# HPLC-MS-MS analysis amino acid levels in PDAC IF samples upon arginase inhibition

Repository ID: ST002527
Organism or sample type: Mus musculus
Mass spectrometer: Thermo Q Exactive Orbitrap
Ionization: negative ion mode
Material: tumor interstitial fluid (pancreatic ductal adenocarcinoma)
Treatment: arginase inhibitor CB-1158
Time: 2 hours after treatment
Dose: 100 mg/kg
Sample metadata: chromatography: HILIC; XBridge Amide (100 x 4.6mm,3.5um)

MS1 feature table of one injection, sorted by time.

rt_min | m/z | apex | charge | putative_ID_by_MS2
8.89 | 119.0171 | 1.4e6 | 1 |
8.89 | 160.0616 | 1.3e6 | 1 |
8.89 | 179.0383 | 1.3e6 | 1 |
8.94 | 131.0463 | 3.6e6 | 1 |
8.94 | 267.9631 | 1.3e6 | 1 |
8.96 | 124.0075 | 9.0e6 | - |
8.96 | 117.0194 | 3.8e6 | - |
8.96 | 132.9465 | 2.2e6 | - |
8.99 | 179.1053 | 2.1e7 | 1 |
8.99 | 136.0995 | 9.9e6 | - |
8.99 | 202.0125 | 1.5e6 | 1 |
8.99 | 206.0195 | 1.5e6 | - |
8.99 | 174.0886 | 1.4e6 | 1 |
9.01 | 277.0823 | 4.7e6 | 1 |
9.01 | 60.0172 | 3.1e6 | - |
9.01 | 375.0597 | 1.5e6 | 1 |
9.01 | 114.0561 | 1.4e6 | - | C5H8NO2-
9.03 | 352.9453 | 8.9e6 | 1 |
9.03 | 450.9225 | 3.2e6 | 1 |
9.03 | 187.0016 | 1.6e6 | 1 |
9.06 | 156.9910 | 1.7e8 | 1 |
9.06 | 254.9680 | 8.7e6 | 1 |
9.06 | 142.9753 | 6.9e6 | 1 |
9.08 | 60.0171 | 3.3e6 | - |
9.08 | 261.1083 | 1.2e6 | - |
9.08 | 171.0066 | 1.0e6 | - |
9.10 | 434.9486 | 3.1e6 | 1 |
9.10 | 61.0181 | 1.7e6 | - |
9.13 | 336.9713 | 8.6e6 | 1 |
9.13 | 141.0105 | 3.4e6 | - |
9.15 | 238.9940 | 1.4e7 | 1 |
9.15 | 418.9746 | 8.2e6 | 1 |
9.15 | 60.0171 | 3.4e6 | 1 |
9.18 | 320.9973 | 2.5e7 | 1 |
9.18 | 116.9725 | 4.5e6 | - |
9.18 | 124.0075 | 1.8e6 | - |
9.18 | 118.9696 | 1.3e6 | - |
9.18 | 306.9815 | 1.2e6 | 1 |
9.18 | 388.9848 | 1.1e6 | 1 |
9.18 | 161.0455 | 9.4e5 | - |
9.20 | 403.0006 | 2.0e7 | 1 |
9.20 | 485.0034 | 1.0e7 | 1 |
9.23 | 141.0170 | 5.4e8 | - |
9.27 | 127.0014 | 2.0e7 | 1 |
9.27 | 141.0621 | 1.5e6 | - |
9.27 | 141.0760 | 1.2e6 | - |
9.27 | 141.0069 | 9.4e5 | - |
9.32 | 141.0170 | 6.0e8 | 1 |
9.32 | 223.0201 | 9.9e7 | - |
9.32 | 305.0232 | 9.7e7 | - |
9.32 | 387.0266 | 6.1e7 | 1 |
9.32 | 291.0075 | 4.3e6 | 1 |
9.32 | 171.0276 | 3.8e6 | - |
9.32 | 209.0044 | 3.2e6 | - |
9.32 | 373.0110 | 2.7e6 | 1 |
9.34 | 455.0139 | 1.7e6 | 1 |
9.34 | 225.0241 | 1.1e6 | - |
9.37 | 141.0366 | 1.1e6 | - |
9.39 | 179.0563 | 9.0e6 | 1 |
9.39 | 140.9991 | 9.7e5 | - |
9.41 | 141.0216 | 3.2e6 | - |
9.44 | 239.0773 | 1.2e7 | 1 |
9.46 | 469.0296 | 2.6e7 | 1 |
9.46 | 306.0266 | 8.5e6 | 1 |
9.46 | 224.0234 | 6.3e6 | - |
9.46 | 141.0244 | 2.0e6 | - |
9.46 | 140.9729 | 1.3e6 | - |
9.46 | 140.9577 | 1.2e6 | - |
9.51 | 89.0247 | 1.7e7 | - |
9.53 | 116.9725 | 4.4e6 | - |
9.58 | 141.0170 | 5.7e8 | - |
9.67 | 141.0774 | 1.0e6 | - |
9.70 | 60.0171 | 3.3e6 | 1 |
9.70 | 116.9725 | 3.3e6 | - |
9.70 | 141.0632 | 1.4e6 | - |
9.74 | 141.0120 | 4.2e6 | - |
9.74 | 119.0350 | 3.3e6 | - |
9.77 | 140.9725 | 1.3e6 | - |
9.77 | 140.9979 | 1.2e6 | - |
9.79 | 89.0248 | 1.6e7 | - |
9.82 | 124.0017 | 1.1e6 | - |
9.86 | 140.9575 | 1.1e6 | - |
9.88 | 119.0350 | 3.5e6 | - |
9.88 | 119.0170 | 1.5e6 | - |
9.91 | 140.9586 | 1.1e6 | - |
9.93 | 116.9725 | 3.3e6 | - |
9.96 | 141.0170 | 5.5e8 | - |
9.98 | 60.0171 | 3.7e6 | - |
10.03 | 89.0247 | 1.6e7 | - |
10.03 | 345.0160 | 1.1e6 | - |
10.15 | 89.0247 | 1.8e7 | - |
10.15 | 60.0171 | 3.6e6 | - |
10.15 | 96.9695 | 1.0e6 | - |
10.17 | 119.0171 | 3.3e6 | - |
10.17 | 179.0383 | 2.9e6 | 1 |
10.17 | 61.0180 | 2.2e6 | - |
10.17 | 221.0307 | 1.3e6 | - |
10.20 | 60.0171 | 3.2e6 | - |
10.20 | 155.0018 | 2.1e6 | - |
10.20 | 88.0407 | 2.0e6 | - |
10.27 | 60.0171 | 3.1e6 | - |
10.29 | 61.0180 | 2.0e6 | - |
10.29 | 61.9883 | 1.5e6 | - |
10.32 | 119.0350 | 3.6e6 | - |
10.32 | 128.0354 | 1.3e6 | - |
10.42 | 88.0407 | 2.0e6 | - |
10.42 | 65.0145 | 1.8e6 | - |
10.47 | 61.9883 | 1.6e6 | - |
10.49 | 89.0247 | 2.1e7 | 1 |
10.49 | 96.9696 | 2.7e6 | - |
10.52 | 140.0120 | 3.6e6 | - |
10.52 | 112.0517 | 1.3e6 | - |
10.54 | 89.0247 | 2.0e7 | 1 |
10.57 | 155.0019 | 2.5e6 | - |
10.57 | 65.0145 | 1.9e6 | - |
10.59 | 133.0144 | 3.6e6 | - |
10.59 | 96.9696 | 3.0e6 | - |
10.59 | 128.0354 | 1.3e6 | - | C5H6NO3-
10.62 | 88.0407 | 2.0e6 | - |
10.64 | 60.0171 | 2.8e6 | 1 |
10.67 | 61.9883 | 2.1e6 | - |
10.74 | 89.0247 | 2.1e7 | - |
10.77 | 119.0350 | 3.5e6 | - |
10.77 | 128.0355 | 1.4e6 | - | C5H6NO3-
10.79 | 89.0247 | 2.0e7 | - |
10.82 | 133.0144 | 3.8e6 | - |
10.82 | 96.9696 | 2.6e6 | - |
10.82 | 61.0180 | 1.9e6 | - |
10.97 | 89.0247 | 2.1e7 | 1 |
11.00 | 88.0407 | 1.9e6 | - |
11.05 | 89.0247 | 2.0e7 | 1 |
11.10 | 89.0248 | 2.0e7 | - |
11.10 | 242.0800 | 1.2e6 | - |
11.13 | 61.9883 | 2.4e6 | - |
11.15 | 98.9718 | 9.8e5 | - |
11.20 | 60.0171 | 2.5e6 | 1 |
11.23 | 89.0247 | 2.0e7 | - |
11.23 | 140.0120 | 1.6e6 | - |
11.30 | 89.0247 | 1.9e7 | 1 |
11.33 | 155.0019 | 2.7e6 | - |
11.46 | 96.9697 | 2.3e6 | - |
11.51 | 89.0248 | 1.8e7 | - |
11.51 | 96.9696 | 2.4e6 | - |
11.53 | 155.0019 | 2.7e6 | - |
11.56 | 89.0247 | 1.9e7 | - |
11.56 | 119.0350 | 3.7e6 | - |
11.58 | 96.9696 | 2.4e6 | - |
11.68 | 65.0145 | 2.1e6 | - |
11.74 | 128.0355 | 1.5e6 | - | C5H6NO3-
11.79 | 89.0247 | 2.0e7 | 1 |
11.88 | 133.0144 | 5.0e6 | 1 |
11.91 | 137.0903 | 2.6e6 | - |
11.91 | 220.0965 | 9.8e5 | 1 |
11.93 | 131.0827 | 4.6e6 | 1 |
11.96 | 138.0935 | 7.0e7 | - |
11.96 | 61.9883 | 2.8e6 | - |
11.98 | 60.0171 | 2.8e6 | - |
12.01 | 89.0247 | 1.9e7 | - |
12.03 | 60.0171 | 2.7e6 | - |
12.03 | 61.0180 | 2.0e6 | - |
12.15 | 128.0355 | 1.6e6 | - | C5H6NO3-
12.18 | 61.9883 | 2.4e6 | - |
12.20 | 183.1128 | 3.2e6 | - |
12.27 | 145.0983 | 1.2e7 | 1 |
12.27 | 153.1126 | 4.2e6 | - |
12.27 | 96.9696 | 1.9e6 | - |
12.27 | 173.1045 | 1.1e6 | 1 |
12.32 | 60.0172 | 2.4e6 | - |
12.35 | 61.9883 | 2.6e6 | - |
12.37 | 96.9696 | 1.9e6 | - |
12.40 | 89.0247 | 1.8e7 | - |
12.40 | 60.0171 | 2.6e6 | - |
12.45 | 61.0180 | 1.8e6 | - |
12.62 | 60.0171 | 2.4e6 | - |
12.70 | 128.0355 | 1.5e6 | - |
12.72 | 96.9697 | 2.0e6 | - |
12.72 | 88.0407 | 1.6e6 | - |
12.80 | 89.0248 | 1.7e7 | - |
12.82 | 60.0171 | 2.3e6 | - |
12.82 | 65.0145 | 1.4e6 | - |
12.90 | 96.9696 | 2.2e6 | - |
12.92 | 60.0171 | 2.4e6 | - |
13.00 | 96.9696 | 2.3e6 | - |
13.13 | 60.0171 | 2.2e6 | - |
13.23 | 89.0247 | 2.1e7 | 1 |
13.23 | 165.0194 | 1.1e6 | - |
13.28 | 60.0171 | 2.1e6 | - |
13.28 | 65.0145 | 1.8e6 | - |
13.28 | 128.0354 | 1.4e6 | - | C5H6NO3-
13.30 | 61.0180 | 1.8e6 | - |
13.33 | 89.0248 | 2.0e7 | - |
13.35 | 96.9696 | 2.2e6 | - |
13.35 | 165.0195 | 1.1e6 | - |
13.38 | 155.0019 | 2.8e6 | - |
13.38 | 88.0407 | 1.4e6 | - |
13.43 | 61.9883 | 3.3e6 | - |
13.50 | 61.9883 | 3.2e6 | - |
13.53 | 119.0350 | 4.5e6 | - |
13.53 | 155.0019 | 2.8e6 | - |
13.53 | 96.9696 | 2.3e6 | - |
